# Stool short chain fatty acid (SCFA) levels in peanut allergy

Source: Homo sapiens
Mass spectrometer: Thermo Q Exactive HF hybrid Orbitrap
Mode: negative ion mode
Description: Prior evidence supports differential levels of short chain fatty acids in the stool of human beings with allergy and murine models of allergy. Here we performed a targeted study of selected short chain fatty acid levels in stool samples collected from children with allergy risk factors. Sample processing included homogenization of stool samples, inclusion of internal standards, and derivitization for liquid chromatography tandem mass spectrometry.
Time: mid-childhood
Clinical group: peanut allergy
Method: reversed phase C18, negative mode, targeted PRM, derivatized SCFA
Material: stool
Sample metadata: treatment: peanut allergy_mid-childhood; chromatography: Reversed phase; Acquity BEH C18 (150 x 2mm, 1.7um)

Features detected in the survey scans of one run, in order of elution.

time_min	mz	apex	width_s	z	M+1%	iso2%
4.68	373.9056	5.5e3	4	-	-	-
4.68	208.9734	4.3e3	3	-	-	-
4.68	184.0222	3.7e3	3	-	-	-
4.68	342.0946	9.3e3	5	-	-	-
4.68	180.9230	6.8e3	17	-	-	-
4.68	433.8370	5.7e3	2	-	-	-
4.68	358.8105	5.7e3	8	-	-	-
4.68	316.8876	5.7e3	3	-	-	-
4.68	379.8398	5.4e3	3	-	-	-
4.68	290.8989	4.8e3	2	-	-	-
4.68	230.8999	4.6e3	3	-	-	-
4.68	236.8779	4.2e3	2	-	-	-
4.69	353.8572	6.8e3	3	-	-	-
4.69	354.8583	5.7e3	6	-	-	-
4.69	159.9645	5.5e3	3	-	-	-
4.69	150.9336	4.6e3	4	-	-	-
4.69	157.0862	4.5e3	3	-	-	-
4.69	236.7587	4.2e3	2	-	-	-
4.69	303.9323	6.6e3	31	-	-	-
4.69	173.1177	6.0e3	5	-	-	-
4.69	357.8578	5.8e3	5	-	-	-
4.69	224.9129	4.7e3	4	-	-	-
4.69	442.8946	4.5e3	2	-	-	-
4.69	160.9147	4.3e3	5	-	-	-
4.69	230.9137	3.8e3	3	-	-	-
4.70	157.8708	7.2e3	5	-	-	-
4.70	277.9369	5.1e3	4	-	-	-
4.71	163.0393	6.3e3	14	-	-	-
4.71	211.0973	6.2e3	11	-	-	-
4.71	244.9479	4.6e3	3	-	-	-
4.71	204.8925	4.6e3	6	-	-	-
4.71	235.8613	1.8e4	13	-	-	-
4.71	191.9292	6.4e3	7	-	-	-
4.71	366.8700	5.4e3	3	-	-	-
4.71	239.8967	4.5e3	3	-	-	-
4.71	247.8849	4.4e3	3	-	-	-
4.72	432.9815	1.8e4	3	-	-	-
4.72	430.9843	1.5e4	3	-	-	-
4.72	434.9786	8.1e3	3	-	-	-
4.72	162.9817	6.4e3	54	-	-	-
4.72	303.9378	5.4e3	1	-	-	-
4.72	213.9184	4.7e3	4	-	-	-
4.72	199.0972	4.7e3	2	-	-	-
4.72	248.8906	4.6e3	2	-	-	-
4.72	158.0144	4.6e3	4	-	-	-
4.72	333.9298	4.4e3	3	-	-	-
4.72	397.0047	1.1e4	3	-	-	-
4.72	311.9348	5.6e3	2	-	-	-
4.72	300.9195	4.6e3	5	-	-	-
4.72	327.8597	4.2e3	3	-	-	-
4.73	353.8566	1.0e4	5	-	-	-
4.73	222.8991	5.2e3	10	-	-	-
4.73	395.0077	1.4e4	3	-	-	-
4.73	368.0906	1.2e4	4	-	-	-
4.73	446.0109	7.5e3	3	-	-	-
4.73	196.8943	6.3e3	43	-	-	-
4.73	369.9222	5.6e3	6	-	-	-
4.73	194.9882	5.6e3	4	-	-	-
4.74	425.1321	1.6e4	4	-	-	-
4.74	251.0787	1.0e4	5	-	-	-
4.74	346.8022	5.4e3	3	-	-	-
4.74	186.1131	4.8e3	4	-	-	-
4.74	402.8992	4.3e3	3	-	-	-
4.74	278.0397	7.5e3	3	-	-	-
4.74	170.8326	5.2e3	5	-	-	-
4.74	259.9099	4.9e3	4	-	-	-
4.75	249.1419	5.5e3	2	-	-	-
4.75	383.8518	4.5e3	3	-	-	-
4.75	294.9856	4.3e3	5	-	-	-
4.75	181.0150	4.3e3	2	-	-	-
4.75	382.8387	4.1e3	5	-	-	-
4.75	333.8777	4.1e3	2	-	-	-
4.75	252.9968	1.4e4	166	-	-	-
4.75	365.0717	5.4e3	3	-	-	-
4.75	161.0448	4.2e3	6	-	-	-
4.76	266.8730	6.6e3	6	-	-	-
4.76	227.0381	3.9e3	2	-	-	-
4.76	191.1073	3.8e3	3	-	-	-
4.76	203.0558	7.8e3	4	-	-	-
4.76	215.9264	5.5e3	7	-	-	-
4.76	336.8911	5.3e3	19	-	-	-
4.77	427.1475	1.3e4	4	-	-	-
4.77	166.9426	8.8e3	71	-	-	-
4.77	440.8903	4.5e3	3	-	-	-
4.77	433.8372	4.0e3	3	-	-	-
4.77	372.9045	8.9e3	5	-	-	-
4.77	154.8977	6.7e3	15	-	-	-
4.77	163.0393	5.5e3	15	-	-	-
4.77	328.8948	5.5e3	3	-	-	-
4.77	187.9339	5.2e3	6	-	-	-
4.77	303.9378	5.2e3	6	-	-	-
4.77	245.8530	5.2e3	6	-	-	-
4.77	255.9220	4.7e3	13	-	-	-
4.77	204.9366	4.4e3	5	-	-	-
4.77	379.8398	4.2e3	4	-	-	-
4.77	391.8885	4.0e3	3	-	-	-
4.78	194.9882	5.5e3	25	-	-	-
4.78	369.8442	5.1e3	3	-	-	-
4.78	249.9188	4.7e3	3	-	-	-
4.78	272.9213	6.1e3	3	-	-	-
4.78	195.9067	5.3e3	16	-	-	-
4.78	172.9365	6.8e3	33	-	-	-
4.78	216.9093	5.5e3	8	-	-	-
4.78	385.8683	5.3e3	2	-	-	-
4.78	230.8999	3.8e3	1	-	-	-
4.78	194.9268	3.7e3	2	-	-	-
4.79	226.0697	5.4e3	4	-	-	-
4.79	210.9496	4.8e3	24	-	-	-
4.79	170.8326	4.4e3	2	-	-	-
4.79	247.8849	4.4e3	4	-	-	-
4.79	196.9465	1.5e4	5	-	-	-
4.79	289.8906	5.1e3	1	-	-	-
4.79	248.8909	5.1e3	5	-	-	-
4.79	392.8700	4.9e3	8	-	-	-
4.79	195.0601	4.6e3	2	-	-	-
4.79	442.8945	4.6e3	5	-	-	-
4.80	244.9604	6.6e3	42	-	-	-
4.80	287.9136	5.7e3	14	-	-	-
4.80	261.9199	5.1e3	7	-	-	-
4.80	174.9967	5.0e3	3	-	-	-
4.80	317.9454	5.0e3	2	-	-	-
4.80	233.1224	4.9e3	2	-	-	-
4.80	259.9098	4.2e3	8	-	-	-
4.80	171.0194	7.3e3	2	-	-	-
4.81	464.8791	5.2e3	3	-	-	-
4.81	373.9057	5.0e3	5	-	-	-
4.81	297.9754	4.4e3	1	-	-	-
4.81	160.8413	4.1e3	2	-	-	-
4.81	266.0898	5.4e3	3	-	-	-
4.81	162.8383	4.6e3	8	-	-	-
4.81	357.8578	4.5e3	5	-	-	-
4.81	382.8388	4.3e3	5	-	-	-
4.81	159.8686	4.3e3	6	-	-	-
4.82	207.8775	9.1e3	15	-	-	-
4.82	353.8562	6.8e3	8	-	-	-
4.82	285.9271	6.5e3	37	-	-	-
4.82	213.0225	6.4e3	2	-	-	-
4.82	255.8819	4.9e3	16	-	-	-
4.82	280.9196	4.6e3	3	-	-	-
4.82	159.9645	4.1e3	6	-	-	-
4.82	226.8999	6.2e3	5	-	-	-
4.82	277.9068	5.5e3	5	-	-	-
4.82	405.8768	5.1e3	5	-	-	-
4.82	157.0862	5.0e3	9	-	-	-
4.82	316.8491	4.8e3	3	-	-	-
4.82	256.9208	3.8e3	2	-	-	-
4.83	311.8339	3.7e3	1	-	-	-
4.83	218.9702	5.3e3	3	-	-	-
4.83	240.8708	5.1e3	7	-	-	-
4.84	385.8684	4.0e3	3	-	-	-
4.84	249.9421	3.7e3	1	-	-	-
4.84	185.0062	6.0e3	6	-	-	-
4.84	336.0456	4.7e3	2	-	-	-
4.84	181.8970	4.6e3	2	-	-	-
4.84	344.8223	3.8e3	2	-	-	-
4.84	289.8906	3.8e3	1	-	-	-
4.85	338.0611	8.2e3	5	-	-	-
4.85	207.9841	7.8e3	8	-	-	-
4.85	222.9061	7.2e3	59	-	-	-
4.85	290.8989	4.9e3	2	-	-	-
4.85	216.9283	4.8e3	3	-	-	-
4.85	249.9189	4.5e3	6	-	-	-
4.85	295.9056	4.1e3	5	-	-	-
4.85	182.9210	6.1e3	14	-	-	-
4.85	154.9320	4.8e3	9	-	-	-
4.85	249.0303	4.8e3	6	-	-	-
4.85	242.8874	4.8e3	6	-	-	-
4.85	213.9185	4.3e3	2	-	-	-
4.85	329.9376	4.2e3	2	-	-	-
4.86	235.9905	1.5e4	8	-	-	-
4.86	216.9092	4.7e3	6	-	-	-
4.86	158.0144	4.5e3	2	-	-	-
4.86	164.0459	4.3e3	3	-	-	-
4.86	160.9147	4.4e3	3	-	-	-
4.86	161.0448	4.2e3	2	-	-	-
4.86	174.9156	3.7e3	1	-	-	-
4.87	389.8919	5.1e3	5	-	-	-
4.87	358.8106	3.9e3	3	-	-	-
4.87	216.0130	6.1e3	3	-	-	-
4.87	241.9136	5.4e3	3	-	-	-
4.87	342.0946	8.0e3	3	-	-	-
4.87	174.9965	7.9e3	9	-	-	-
4.87	298.9402	6.3e3	16	-	-	-
4.87	328.8948	5.5e3	28	-	-	-
4.87	198.0461	4.8e3	2	-	-	-
4.87	294.9856	4.3e3	5	-	-	-
4.88	226.9002	5.7e3	4	-	-	-
4.88	159.0848	5.1e3	9	-	-	-
4.88	333.9298	4.5e3	4	-	-	-
4.88	251.1150	5.9e3	3	-	-	-
4.88	324.9429	5.0e3	5	-	-	-
4.88	307.8751	4.9e3	1	-	-	-
4.88	261.9199	4.5e3	2	-	-	-
4.88	440.8904	4.2e3	8	-	-	-
4.89	181.0157	6.1e3	7	-	-	-
4.89	287.9164	5.7e3	5	-	-	-
4.89	249.9421	4.0e3	5	-	-	-
4.89	347.9425	3.9e3	2	-	-	-
4.89	196.9465	1.4e4	7	-	-	-
4.89	296.0891	7.2e3	3	-	-	-
4.89	367.9069	7.1e3	19	-	-	-
4.89	191.9310	6.8e3	32	-	-	-
4.89	276.9224	6.5e3	40	-	-	-
4.89	210.9622	4.8e3	3	-	-	-
4.89	186.0015	4.7e3	3	-	-	-
4.90	315.1104	1.4e4	3	-	-	-
4.90	157.8716	8.3e3	3	-	-	-
4.90	226.9002	7.7e3	4	-	-	-
4.90	159.9645	5.1e3	8	-	-	-
4.90	159.8860	4.6e3	7	-	-	-
4.90	382.8388	4.2e3	3	-	-	-
4.90	274.9606	4.2e3	2	-	-	-
4.90	187.9340	5.1e3	7	-	-	-
4.90	340.8866	4.7e3	7	-	-	-
4.90	226.0696	4.4e3	6	-	-	-
4.90	191.1073	4.2e3	9	-	-	-
4.91	215.9264	6.1e3	12	-	-	-
4.91	353.8574	6.1e3	7	-	-	-
4.91	155.9307	5.9e3	37	-	-	-
4.91	171.8313	5.4e3	15	-	-	-
4.91	320.8645	4.2e3	4	-	-	-
4.91	266.8730	3.8e3	4	-	-	-
4.91	289.8858	5.1e3	4	-	-	-
4.91	170.8326	4.4e3	8	-	-	-
4.92	365.8895	6.1e3	2	-	-	-
4.92	155.0454	5.7e3	9	-	-	-
4.92	289.8905	4.5e3	8	-	-	-
4.92	296.8906	4.4e3	4	-	-	-
4.92	363.8763	4.3e3	3	-	-	-
4.92	164.0458	3.9e3	2	-	-	-
4.92	244.8882	5.3e3	24	-	-	-
4.92	211.9079	4.6e3	4	-	-	-
4.92	255.9512	4.0e3	3	-	-	-
4.93	211.0973	5.1e3	8	-	-	-
4.93	286.9701	5.9e3	14	-	-	-
4.93	303.9378	5.2e3	6	-	-	-
4.93	316.8876	4.3e3	5	-	-	-
4.94	194.9268	5.1e3	6	-	-	-
4.94	195.9242	3.9e3	6	-	-	-
4.94	489.8715	4.8e3	8	-	-	-
4.94	288.9534	4.4e3	6	-	-	-
4.94	160.9147	4.4e3	6	-	-	-
4.94	373.0926	4.3e3	2	-	-	-
4.95	451.1089	1.6e4	3	-	-	-
4.95	378.1425	5.2e3	3	-	-	-
4.95	390.8749	4.7e3	13	-	-	-
4.95	433.8371	4.8e3	4	-	-	-
4.95	373.9057	4.6e3	3	-	-	-
4.95	353.8568	4.4e3	1	-	-	-
4.95	390.8924	3.7e3	2	-	-	-
4.96	405.1033	1.3e4	3	-	-	-
4.96	288.9368	6.8e3	50	-	-	-
4.96	391.8886	4.9e3	2	-	-	-
4.96	365.8895	5.6e3	7	-	-	-
4.96	156.9868	5.1e3	5	-	-	-
4.96	278.8535	5.0e3	4	-	-	-
4.96	216.9092	4.8e3	5	-	-	-
4.96	244.9478	4.7e3	10	-	-	-
4.96	287.9164	4.2e3	2	-	-	-
4.96	438.8743	3.9e3	3	-	-	-
4.96	383.8519	3.8e3	3	-	-	-
4.97	235.8619	1.6e4	6	-	-	-
4.97	405.8767	5.1e3	6	-	-	-
4.97	184.8954	4.9e3	6	-	-	-
4.97	294.9856	4.5e3	13	-	-	-
4.97	248.8909	4.3e3	4	-	-	-
4.97	249.9188	4.2e3	5	-	-	-
4.97	240.8708	4.9e3	2	-	-	-
4.98	199.0972	5.4e3	4	-	-	-
4.98	230.8999	5.2e3	16	-	-	-
4.98	333.9298	4.3e3	6	-	-	-
4.98	395.9618	6.1e3	32	-	-	-
4.98	353.8571	5.5e3	12	-	-	-
4.98	271.0439	4.0e3	2	-	-	-
4.99	203.0558	8.7e3	3	-	-	-
4.99	172.9819	4.5e3	7	-	-	-
4.99	385.9394	4.0e3	2	-	-	-
4.99	198.0461	3.9e3	6	-	-	-
4.99	186.1131	6.9e3	8	-	-	-
4.99	255.8612	4.6e3	5	-	-	-
4.99	204.9020	4.3e3	3	-	-	-
4.99	445.8320	4.1e3	2	-	-	-
4.99	274.9606	4.0e3	4	-	-	-
4.99	171.1020	5.6e3	23	-	-	-
5.00	468.8973	8.0e3	3	-	-	-
5.00	174.9968	7.8e3	4	-	-	-
5.00	347.9425	4.3e3	5	-	-	-
5.00	235.9908	1.4e4	4	-	-	-
5.00	157.8717	1.0e4	5	-	-	-
5.00	207.9844	7.3e3	18	-	-	-
5.00	159.9645	5.3e3	4	-	-	-
5.00	249.0308	4.4e3	2	-	-	-
5.00	157.0862	4.2e3	9	-	-	-
5.00	180.9120	3.7e3	4	-	-	-
5.01	261.9199	4.5e3	8	-	-	-
5.01	300.9196	4.2e3	2	-	-	-
5.01	401.9259	4.2e3	4	-	-	-
5.01	303.9378	4.5e3	4	-	-	-
5.01	231.8713	4.3e3	10	-	-	-
5.02	436.8775	4.3e3	5	-	-	-
5.02	226.9007	6.1e3	11	-	-	-
5.02	296.8905	5.1e3	4	-	-	-
5.03	213.0224	4.6e3	16	-	-	-
5.03	329.9375	4.6e3	4	-	-	-
5.03	390.9019	4.5e3	5	-	-	-
5.03	154.9320	4.5e3	1	-	-	-
5.03	160.8413	4.2e3	2	-	-	-
5.03	363.8763	4.0e3	2	-	-	-
5.03	156.9868	5.5e3	4	-	-	-
5.03	163.8967	5.4e3	32	-	-	-
5.03	241.9137	4.9e3	3	-	-	-
5.03	289.8858	4.5e3	2	-	-	-
5.04	464.8791	5.2e3	18	-	-	-
5.04	200.1288	4.4e3	8	-	-	-
5.04	385.8683	5.4e3	2	-	-	-
5.04	445.8322	4.6e3	2	-	-	-
5.04	231.8537	4.4e3	4	-	-	-
5.04	198.8944	4.0e3	2	-	-	-
5.04	157.8716	9.7e3	7	-	-	-
5.04	244.9479	5.3e3	9	-	-	-
5.04	389.8918	5.3e3	16	-	-	-
5.04	248.8913	4.8e3	3	-	-	-
5.04	173.1177	4.8e3	3	-	-	-
5.04	287.9164	4.6e3	5	-	-	-
5.04	468.8974	4.5e3	1	-	-	-
5.04	317.9454	4.5e3	6	-	-	-
5.04	256.9208	4.3e3	4	-	-	-
5.05	350.0765	1.3e4	6	-	-	-
5.05	357.0822	8.0e3	4	-	-	-
5.05	226.8976	4.5e3	6	-	-	-
5.05	204.9020	4.0e3	4	-	-	-
5.05	252.8836	3.9e3	8	-	-	-
5.05	186.0014	5.2e3	9	-	-	-
5.05	390.8747	4.2e3	2	-	-	-
5.05	176.8836	3.8e3	5	-	-	-
5.05	237.8879	3.7e3	2	-	-	-
5.06	429.0961	7.4e3	4	-	-	-
5.06	348.8595	5.3e3	6	-	-	-
5.06	179.0344	4.8e3	10	-	-	-
5.06	290.8989	4.7e3	3	-	-	-
5.06	243.9264	3.7e3	2	-	-	-
5.07	229.1445	1.3e4	3	-	-	-
5.07	286.0758	7.4e3	3	-	-	-
5.07	216.0129	7.0e3	5	-	-	-
5.07	383.8519	4.1e3	2	-	-	-
5.07	206.0569	2.1e4	6	-	-	-
5.07	235.9908	1.3e4	8	-	-	-
5.07	255.9220	5.4e3	10	-	-	-
5.07	164.0458	5.3e3	10	-	-	-
5.07	218.9701	4.9e3	13	-	-	-
5.07	154.9320	4.2e3	4	-	-	-
5.07	369.9222	4.1e3	4	-	-	-
5.07	298.9403	3.7e3	2	-	-	-
5.08	228.9601	7.3e3	8	-	-	-
5.08	172.9819	5.9e3	5	-	-	-
5.08	352.0735	5.0e3	5	-	-	-
5.08	159.8860	4.5e3	5	-	-	-
5.08	257.0492	4.4e3	16	-	-	-
5.08	377.0955	4.4e3	4	-	-	-
5.08	308.1004	1.1e4	3	-	-	-
5.08	314.0999	8.3e3	5	-	-	-
5.08	225.1131	6.1e3	2	-	-	-
5.08	199.0971	5.1e3	12	-	-	-
5.08	278.8535	4.4e3	4	-	-	-
5.08	303.9378	4.1e3	6	-	-	-
5.09	218.9632	5.5e3	6	-	-	-
5.09	327.8597	5.3e3	16	-	-	-
5.09	489.8716	4.2e3	9	-	-	-
5.09	175.1161	4.2e3	2	-	-	-
5.09	161.0449	4.0e3	4	-	-	-
5.09	440.8902	4.2e3	3	-	-	-
5.10	334.1161	9.0e3	4	-	-	-
5.11	171.0193	7.7e3	20	-	-	-
5.11	264.9095	4.3e3	7	-	-	-
5.11	159.0848	4.1e3	3	-	-	-
5.11	316.8876	5.5e3	9	-	-	-
5.11	385.9393	4.4e3	3	-	-	-
5.11	405.8767	3.7e3	6	-	-	-
5.11	340.8865	3.7e3	2	-	-	-
5.12	180.9230	8.4e3	13	-	-	-
5.12	225.0618	4.5e3	12	-	-	-
5.12	336.0842	5.9e3	2	-	-	-
5.12	298.9403	4.6e3	4	-	-	-
5.12	237.8879	4.2e3	3	-	-	-
5.12	211.0973	4.0e3	3	-	-	-
5.13	462.8794	4.4e3	2	-	-	-
5.13	184.8952	4.4e3	6	-	-	-
5.14	268.9073	3.9e3	4	-	-	-
5.14	296.8905	4.2e3	5	-	-	-
5.14	402.8992	4.1e3	3	-	-	-
5.14	322.1524	1.1e4	3	-	-	-
5.14	373.9056	4.6e3	2	-	-	-
5.14	418.8464	4.5e3	4	-	-	-
5.14	336.8911	4.5e3	5	-	-	-
5.15	308.1368	2.1e4	4	-	-	-
5.15	196.9465	1.6e4	21	-	-	-
5.15	180.9229	7.8e3	3	-	-	-
5.15	323.1000	5.9e3	3	-	-	-
5.15	180.8125	4.4e3	4	-	-	-
5.16	227.9667	9.3e3	58	-	-	-
